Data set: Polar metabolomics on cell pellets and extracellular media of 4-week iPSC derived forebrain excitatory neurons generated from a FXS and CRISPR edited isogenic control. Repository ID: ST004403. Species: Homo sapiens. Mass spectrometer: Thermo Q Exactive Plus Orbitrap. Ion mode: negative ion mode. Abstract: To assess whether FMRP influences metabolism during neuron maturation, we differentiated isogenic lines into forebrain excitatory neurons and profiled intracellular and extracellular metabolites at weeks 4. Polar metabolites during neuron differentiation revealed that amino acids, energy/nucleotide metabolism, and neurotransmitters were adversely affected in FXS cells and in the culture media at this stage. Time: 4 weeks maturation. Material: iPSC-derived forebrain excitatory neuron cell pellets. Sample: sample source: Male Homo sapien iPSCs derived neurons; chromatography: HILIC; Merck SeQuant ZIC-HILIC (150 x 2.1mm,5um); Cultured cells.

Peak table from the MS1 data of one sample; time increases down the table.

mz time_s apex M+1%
84.019 596 2.9e5 -
134.046 600 6.5e5 -
80.964 600 5.1e5 -
241.012 600 1.9e5 -
259.023 602 4.1e5 5
133.065 602 1.9e5 -
108.038 608 2.0e5 -
425.081 608 3.3e5 16
146.045 611 5.5e5 -
151.037 611 5.1e5 -
130.032 611 3.5e5 -
443.017 611 4.4e5 14
607.175 612 4.4e5 32
325.066 612 4.0e5 11
423.043 612 4.0e5 10
629.276 612 2.5e5 39
461.028 612 3.8e5 19
615.260 612 2.9e5 30
303.102 613 2.2e5 -
303.098 613 1.7e5 -
209.030 613 1.7e5 -
149.008 616 4.1e5 -
228.089 616 4.0e5 -
212.094 616 3.4e5 -
225.089 616 3.1e5 -
226.073 616 2.6e5 -
203.057 616 2.4e5 -
243.100 616 2.4e5 -
170.046 616 2.4e5 -
237.089 616 2.3e5 -
240.089 616 2.3e5 -
215.093 616 2.2e5 -
239.105 616 2.2e5 -
232.084 616 2.0e5 -
224.094 616 1.9e5 -
223.074 616 1.8e5 -
244.084 616 1.8e5 -
144.019 616 1.8e5 -
289.068 622 1.0e6 12
168.980 622 8.6e5 -
271.058 622 3.5e5 13
338.067 627 3.6e5 -
175.062 628 1.2e6 -
119.024 628 6.7e5 -
205.035 628 5.6e5 -
164.046 628 5.0e5 -
214.073 628 5.0e5 -
158.046 628 4.8e5 -
150.030 628 4.7e5 -
228.089 628 4.4e5 -
191.057 628 4.3e5 -
188.057 628 4.1e5 -
147.030 628 3.9e5 -
89.013 628 3.7e5 -
205.073 628 3.7e5 -
108.038 628 3.4e5 -
158.035 628 3.3e5 -
225.089 628 3.3e5 -
135.067 628 2.8e5 -
255.100 628 2.7e5 -
155.035 628 2.7e5 -
146.054 628 2.6e5 -
243.100 628 2.4e5 -
177.041 628 2.4e5 -
232.084 628 2.4e5 -
203.057 628 2.4e5 -
176.057 628 2.4e5 -
226.073 628 2.3e5 -
162.030 628 2.2e5 -
172.051 628 2.2e5 -
241.084 628 2.2e5 -
143.035 628 2.2e5 -
237.089 628 2.2e5 -
199.073 628 2.2e5 -
213.078 628 2.2e5 -
230.105 628 2.2e5 -
239.105 628 2.1e5 -
185.046 628 2.0e5 -
242.105 628 2.0e5 -
240.089 628 1.9e5 -
219.088 628 1.9e5 -
215.093 628 1.8e5 -
182.046 628 1.8e5 -
225.985 628 1.8e5 -
190.062 628 1.8e5 -
244.084 628 1.8e5 -
230.068 628 1.7e5 -
229.084 628 1.7e5 -
165.040 629 2.1e5 -
236.023 631 2.5e5 11
108.019 632 1.2e6 -
98.023 632 1.1e6 -
93.008 632 1.0e6 -
125.035 632 8.5e5 -
74.023 632 6.8e5 -
94.003 632 6.6e5 -
138.030 632 4.5e5 -
140.046 632 4.1e5 -
135.030 632 3.8e5 -
104.024 632 3.5e5 -
76.003 632 3.3e5 -
137.046 632 3.0e5 -
132.019 632 3.0e5 -
115.014 632 2.9e5 -
162.078 632 2.6e5 -
76.987 632 2.6e5 -
118.004 632 2.6e5 -
180.077 632 2.1e5 -
123.030 632 2.1e5 -
84.019 632 2.1e5 -
241.084 632 2.0e5 -
94.040 632 1.8e5 -
88.987 634 5.4e5 -
138.970 639 5.6e5 -
305.571 641 5.7e5 -
633.128 641 4.6e5 25
668.066 641 1.8e5 -
247.057 642 7.4e5 11
709.115 642 2.8e5 29
669.061 643 2.2e5 31
667.066 644 4.3e5 -
261.073 644 3.4e5 -
229.046 644 2.9e5 10
306.067 644 2.0e5 22
80.964 648 5.9e5 -
194.936 648 1.9e5 -
294.994 653 4.3e5 -
482.962 653 2.1e5 15
191.010 653 2.0e5 -
129.018 655 1.1e6 6
131.035 655 7.7e5 -
136.051 655 6.5e5 -
85.028 655 5.6e5 -
119.024 655 2.7e5 -
314.906 657 1.8e5 -
112.011 660 1.8e5 -
191.028 661 1.9e5 -
216.928 664 4.8e5 -
175.024 664 3.3e5 -
205.035 664 1.8e5 -
131.035 668 5.8e5 -
108.019 668 3.0e5 -
93.008 668 2.6e5 -
146.035 668 1.8e5 -
134.035 676 1.3e6 -
136.050 676 1.2e6 -
120.056 676 1.2e6 -
157.051 676 1.1e6 -
118.040 676 1.1e6 -
92.024 676 1.1e6 -
163.062 676 1.1e6 -
121.051 676 1.1e6 -
130.040 676 1.0e6 -
171.067 676 9.6e5 -
105.045 676 9.4e5 -
133.051 676 9.2e5 -
159.067 676 8.6e5 -
175.062 676 8.6e5 -
90.008 676 8.1e5 -
150.066 676 7.5e5 -
124.050 676 7.0e5 -
107.024 676 7.0e5 -
186.078 676 6.8e5 -
147.067 676 6.8e5 -
162.066 676 6.6e5 -
93.008 676 6.4e5 -
189.078 676 6.3e5 -
108.019 676 6.2e5 -
110.035 676 5.7e5 -
149.046 676 5.7e5 -
187.062 676 5.5e5 -
172.062 676 5.1e5 -
177.077 676 5.0e5 -
160.051 676 5.0e5 -
202.073 676 4.9e5 -
173.046 676 4.6e5 -
146.035 676 4.6e5 -
198.078 676 4.6e5 -
144.056 676 4.6e5 -
137.035 676 4.5e5 -
146.071 676 4.4e5 -
119.024 676 4.3e5 -
133.040 676 4.3e5 -
138.066 676 4.3e5 -
164.046 676 3.9e5 -
116.024 676 3.8e5 -
216.089 676 3.7e5 -
184.062 676 3.5e5 -
173.082 676 3.5e5 -
201.078 676 3.3e5 -
135.055 676 3.3e5 -
190.073 676 3.1e5 -
214.073 676 3.1e5 -
228.089 676 3.0e5 -
152.046 676 3.0e5 -
166.061 676 3.0e5 -
188.057 676 3.0e5 -
108.055 676 2.9e5 -
123.019 676 2.9e5 -
134.071 676 2.9e5 -
174.066 676 2.8e5 -
158.046 676 2.8e5 -
210.078 676 2.8e5 -
150.030 676 2.7e5 -
120.019 676 2.6e5 -
185.082 676 2.6e5 -
161.082 676 2.6e5 -
151.050 676 2.5e5 -
178.061 676 2.5e5 -
138.030 676 2.5e5 -
191.056 676 2.5e5 -
156.056 676 2.5e5 -
135.030 676 2.4e5 -
183.067 676 2.4e5 -
160.062 676 2.4e5 -
200.094 676 2.3e5 -
158.035 676 2.3e5 -
213.089 676 2.3e5 -
196.062 676 2.2e5 -
225.089 676 2.2e5 -
159.030 676 2.2e5 -
140.045 676 2.2e5 -
203.093 676 2.2e5 -
200.057 676 2.2e5 -
205.073 676 2.1e5 -
204.089 676 2.1e5 -
212.094 676 2.1e5 -
174.078 676 2.1e5 -
119.060 676 2.1e5 -
135.067 676 2.1e5 -
89.013 676 2.0e5 -
199.062 676 2.0e5 -
164.082 676 1.9e5 -
191.093 676 1.9e5 -
142.040 676 1.9e5 -
177.041 676 1.8e5 -
165.077 676 1.8e5 -
211.073 676 1.7e5 -
176.082 676 1.7e5 -
158.071 676 1.7e5 -
176.057 676 1.7e5 -
169.051 676 1.7e5 -
125.035 677 4.4e5 -
252.924 682 1.9e5 -
128.034 683 9.5e5 -
174.946 683 4.2e5 -
131.035 683 2.7e5 -
131.082 689 2.8e5 -
94.003 693 2.1e5 -
114.019 693 1.7e5 -
131.035 695 1.1e6 -
136.051 695 6.7e5 -
150.066 695 4.7e5 -
175.062 695 4.6e5 -
186.078 695 4.4e5 -
93.008 695 4.0e5 -
107.024 695 3.8e5 -
172.062 695 3.2e5 -
108.019 695 3.1e5 -
173.046 695 2.9e5 -
116.024 695 2.8e5 -
149.046 695 2.7e5 -
146.035 695 2.6e5 -
164.046 695 2.4e5 -
214.073 695 2.4e5 -
123.019 695 2.0e5 -
166.061 695 2.0e5 -
184.062 695 2.0e5 -
158.046 695 1.9e5 -
191.057 695 1.8e5 -
90.008 696 5.7e5 -
187.062 696 3.9e5 -
160.051 696 3.8e5 -
119.024 696 3.3e5 -
201.078 696 2.5e5 -
190.073 696 2.3e5 -
216.089 696 2.3e5 -
210.078 696 1.9e5 -
89.013 696 1.8e5 -
225.089 696 1.8e5 -
156.056 696 1.7e5 -
196.062 696 1.7e5 -
78.958 698 1.1e6 -
237.871 708 1.8e5 -
107.035 709 8.6e5 -
240.871 709 2.5e5 -
238.870 709 1.8e5 -
78.958 712 9.8e5 -
122.035 721 1.3e6 5
189.078 721 5.0e5 -
146.035 721 3.9e5 -
216.089 721 3.1e5 -
158.046 721 2.6e5 -
120.019 721 2.5e5 -
150.030 721 2.5e5 -
188.057 721 2.4e5 -
228.089 721 2.4e5 -
166.061 721 2.4e5 -
123.019 721 2.4e5 -
147.030 721 2.2e5 -
161.082 721 2.1e5 -
142.040 721 1.9e5 -
200.057 721 1.9e5 -
199.062 721 1.8e5 -
174.078 721 1.7e5 -
155.035 721 1.7e5 -
136.051 722 1.0e6 -
118.040 722 9.3e5 -
121.051 722 9.0e5 -
163.062 722 9.0e5 -
130.040 722 8.6e5 -
157.051 722 8.5e5 -
133.051 722 8.3e5 -
171.067 722 7.9e5 -
159.067 722 7.3e5 -
175.062 722 7.3e5 -
90.008 722 7.0e5 -
147.067 722 6.1e5 -
186.078 722 5.5e5 -
93.008 722 5.4e5 -
160.051 722 4.4e5 -
187.062 722 4.3e5 -
149.046 722 4.3e5 -
144.056 722 4.2e5 -
202.073 722 4.1e5 -
133.040 722 3.9e5 -
172.062 722 3.8e5 -
116.024 722 3.6e5 -
119.024 722 3.6e5 -
177.077 722 3.5e5 -
173.046 722 3.4e5 -
173.083 722 3.2e5 -
198.078 722 3.0e5 -
201.078 722 2.9e5 -
184.062 722 2.9e5 -
214.073 722 2.7e5 -
183.067 722 2.4e5 -
174.067 722 2.4e5 -
178.061 722 2.3e5 -
210.078 722 2.1e5 -
89.013 722 2.0e5 -
213.089 722 1.9e5 -
200.094 722 1.8e5 -
135.030 722 1.8e5 -
203.093 722 1.7e5 -
158.035 722 1.7e5 -
78.958 724 9.3e5 -
170.942 727 2.4e5 -
154.946 727 1.9e5 -
153.066 728 7.4e5 -
172.957 729 6.6e5 -
94.003 737 2.2e5 -
108.019 740 5.6e5 -
209.009 740 2.6e5 -
134.035 741 1.1e6 -
90.008 741 8.9e5 -
189.078 741 6.2e5 -
93.008 741 6.1e5 -
187.062 741 5.2e5 -
119.024 741 5.1e5 -
177.077 741 4.8e5 -
173.046 741 4.7e5 -
149.046 741 4.5e5 -
116.024 741 4.2e5 -
164.046 741 3.5e5 -
216.089 741 3.4e5 -
190.073 741 3.2e5 -
150.030 741 3.2e5 -
123.019 741 3.1e5 -
228.089 741 3.0e5 -
158.046 741 2.7e5 -
178.061 741 2.7e5 -
120.019 741 2.7e5 -
210.078 741 2.6e5 -
191.057 741 2.6e5 -
117.020 741 2.5e5 -
89.013 741 2.5e5 -
212.094 741 2.4e5 -
155.035 741 2.3e5 -
147.030 741 2.3e5 -
200.094 741 2.3e5 -
158.035 741 2.2e5 -
205.073 741 2.2e5 -
225.089 741 2.2e5 -
174.078 741 2.2e5 -
146.054 741 2.0e5 -
135.030 741 2.0e5 -
142.040 741 2.0e5 -
159.030 741 2.0e5 -
199.062 741 1.9e5 -
185.046 741 1.9e5 -
135.067 741 1.9e5 -
158.071 741 1.8e5 -
255.100 741 1.8e5 -
203.057 741 1.8e5 -
160.062 741 1.8e5 -
115.029 741 1.8e5 -
149.035 741 1.8e5 -
118.004 741 1.7e5 -
165.018 742 1.9e5 -
